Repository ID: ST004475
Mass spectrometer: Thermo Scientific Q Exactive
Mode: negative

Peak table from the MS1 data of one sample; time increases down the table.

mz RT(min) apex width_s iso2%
161.936 1.06 1.1e5 6 -
159.939 1.07 2.6e5 6 -
143.916 1.09 1.0e5 5 -
142.925 1.11 8.2e4 5 -
672.150 1.12 1.9e5 3 -
117.929 1.12 1.5e5 18 -
735.119 1.12 1.3e5 5 -
865.501 1.12 1.2e5 2 -
746.167 1.12 1.1e5 2 -
114.934 1.12 8.1e4 7 -
598.130 1.13 2.1e5 3 -
671.107 1.13 2.0e5 5 -
524.111 1.13 1.6e5 4 -
676.107 1.13 9.2e4 3 -
150.009 1.14 3.4e5 7 -
581.049 1.14 1.5e5 4 -
607.094 1.15 3.4e5 5 -
74.990 1.15 2.8e5 6 -
436.272 1.15 1.9e5 6 -
543.082 1.15 1.8e5 5 -
455.191 1.15 1.7e5 6 -
445.084 1.15 1.5e5 4 -
387.097 1.16 3.5e5 6 -
381.232 1.16 3.5e5 4 -
250.145 1.16 3.0e5 7 -
467.243 1.16 1.7e5 4 -
479.070 1.16 1.6e5 4 -
417.210 1.16 1.6e5 4 -
639.501 1.16 1.5e5 4 -
653.301 1.16 1.4e5 3 -
92.022 1.16 1.3e5 5 -
404.150 1.16 1.2e5 4 -
352.213 1.16 1.1e5 7 -
456.182 1.16 1.0e5 3 -
196.011 1.16 9.6e4 5 -
91.957 1.16 9.2e4 4 -
426.291 1.16 8.3e4 3 -
461.348 1.17 3.8e5 6 -
299.044 1.17 3.7e5 6 -
507.030 1.17 3.2e5 5 -
415.306 1.17 3.1e5 6 -
427.287 1.17 3.0e5 6 -
655.421 1.17 2.4e5 6 -
375.025 1.17 2.3e5 6 -
466.302 1.17 2.3e5 5 -
672.137 1.17 2.3e5 5 -
167.020 1.17 2.2e5 7 -
669.163 1.17 2.0e5 4 -
457.226 1.17 1.9e5 6 -
413.272 1.17 1.7e5 7 -
425.258 1.17 1.7e5 3 -
507.085 1.17 1.7e5 5 -
451.306 1.17 1.6e5 6 -
236.096 1.17 1.5e5 8 -
415.288 1.17 1.5e5 6 -
282.995 1.17 1.5e5 5 -
226.007 1.17 1.4e5 7 -
393.171 1.17 1.4e5 2 -
461.312 1.17 1.4e5 3 -
493.085 1.17 1.2e5 3 -
505.051 1.17 1.2e5 5 -
621.110 1.17 1.1e5 4 -
685.542 1.17 1.0e5 4 -
656.143 1.17 7.3e4 3 -
433.012 1.18 3.6e5 5 -
485.278 1.18 2.7e5 3 -
431.032 1.18 2.1e5 6 -
864.575 1.18 2.0e5 3 -
389.076 1.18 1.9e5 5 -
413.291 1.18 1.6e5 6 -
446.203 1.18 1.2e5 3 -
96.960 1.18 1.2e5 3 -
528.069 1.18 1.1e5 2 -
419.229 1.18 1.0e5 5 -
279.163 1.18 9.1e4 2 -
420.297 1.19 3.7e5 7 -
417.594 1.19 2.9e5 6 -
417.047 1.19 2.7e5 7 -
357.014 1.19 2.5e5 5 -
723.595 1.19 2.1e5 7 -
249.150 1.19 1.8e5 5 -
621.477 1.19 1.6e5 2 -
299.081 1.19 1.6e5 5 -
438.243 1.19 1.3e5 4 -
866.590 1.19 1.2e5 2 -
529.304 1.19 1.0e5 3 -
509.009 1.19 9.5e4 2 -
372.276 1.19 9.0e4 4 -
273.127 1.20 3.2e5 3 -
417.051 1.20 2.9e5 5 -
221.155 1.20 2.6e5 9 -
315.058 1.20 2.5e5 5 -
443.247 1.20 1.9e5 6 -
449.043 1.20 1.8e5 5 -
79.956 1.20 1.7e5 2 -
432.221 1.20 1.4e5 2 -
263.129 1.20 1.2e5 3 -
222.922 1.20 1.1e5 6 -
443.318 1.20 9.5e4 6 -
223.134 1.21 3.4e5 7 -
377.004 1.21 3.0e5 3 -
275.169 1.21 2.5e5 3 -
358.993 1.21 2.3e5 3 -
405.286 1.21 2.2e5 4 -
309.280 1.21 2.1e5 2 -
298.050 1.21 2.0e5 5 -
395.244 1.21 1.9e5 6 -
816.575 1.21 1.9e5 3 -
445.354 1.21 1.6e5 3 -
205.160 1.21 1.4e5 10 -
359.165 1.21 1.1e5 6 -
300.026 1.22 3.7e5 7 -
301.006 1.22 3.1e5 4 -
339.290 1.22 2.3e5 3 -
305.161 1.22 1.7e5 10 -
344.174 1.22 1.1e5 7 -
357.192 1.22 8.9e4 9 -
321.210 1.22 3.7e5 3 -
273.186 1.22 3.2e5 2 -
253.217 1.22 3.1e5 4 -
241.039 1.22 3.1e5 6 -
301.015 1.22 2.9e5 2 -
315.254 1.22 2.4e5 3 -
356.190 1.22 2.1e5 2 -
328.231 1.22 1.7e5 2 -
314.216 1.22 1.7e5 2 -
363.202 1.22 1.3e5 8 -
153.092 1.22 1.0e5 9 -
108.046 1.22 8.0e4 15 -
299.202 1.23 3.6e5 5 -
148.905 1.23 3.6e5 6 -
195.139 1.23 3.5e5 7 -
272.169 1.23 3.3e5 2 -
330.174 1.23 3.3e5 2 -
578.346 1.23 3.2e5 3 -
317.160 1.23 3.2e5 6 -
313.238 1.23 2.8e5 3 -
286.185 1.23 2.6e5 3 -
239.129 1.23 2.4e5 9 -
349.187 1.23 2.2e5 6 -
331.176 1.23 2.0e5 7 -
285.207 1.23 1.7e5 5 -
180.034 1.23 1.7e5 10 -
451.214 1.23 1.6e5 5 -
304.159 1.23 1.6e5 2 -
580.362 1.23 1.5e5 3 -
241.108 1.23 1.5e5 14 -
311.223 1.23 1.5e5 4 -
375.202 1.23 1.5e5 7 -
389.218 1.23 1.4e5 5 -
229.144 1.23 1.3e5 7 -
137.991 1.23 1.0e5 8 -
277.144 1.23 9.7e4 5 -
286.974 1.23 8.6e4 7 -
138.988 1.24 3.7e5 10 -
273.134 1.24 3.7e5 9 -
289.129 1.24 3.1e5 8 -
201.113 1.24 3.0e5 9 -
333.155 1.24 2.9e5 10 -
275.150 1.24 2.7e5 9 -
275.114 1.24 2.5e5 6 -
127.897 1.24 2.5e5 14 -
269.139 1.24 2.5e5 8 -
276.127 1.24 2.4e5 3 -
257.139 1.24 2.3e5 9 -
303.145 1.24 2.2e5 6 -
253.144 1.24 2.1e5 9 -
335.171 1.24 2.0e5 9 -
347.171 1.24 2.0e5 10 -
229.108 1.24 1.9e5 8 -
271.119 1.24 1.9e5 6 -
240.106 1.24 1.8e5 5 -
257.176 1.24 1.8e5 4 -
315.145 1.24 1.8e5 9 -
241.145 1.24 1.6e5 6 -
391.197 1.24 1.6e5 9 -
216.106 1.24 1.5e5 2 -
215.129 1.24 1.5e5 7 -
207.139 1.24 1.4e5 9 -
285.134 1.24 1.3e5 6 -
227.129 1.24 1.3e5 14 -
236.105 1.24 1.2e5 11 -
257.103 1.24 1.2e5 8 -
197.082 1.24 1.1e5 10 -
351.166 1.24 9.2e4 7 -
121.072 1.24 7.3e4 5 -
245.103 1.25 3.3e5 9 -
136.863 1.25 3.1e5 4 -
314.975 1.25 3.1e5 10 -
133.051 1.25 2.0e5 8 -
231.124 1.25 1.6e5 6 -
329.190 1.25 1.5e5 6 -
171.958 1.25 1.5e5 6 -
261.134 1.25 1.2e5 6 -
329.161 1.25 1.2e5 5 -
393.213 1.25 1.1e5 6 -
213.113 1.25 1.0e5 12 -
373.187 1.25 9.2e4 6 -
175.097 1.25 8.5e4 7 -
139.020 1.25 7.1e4 10 -
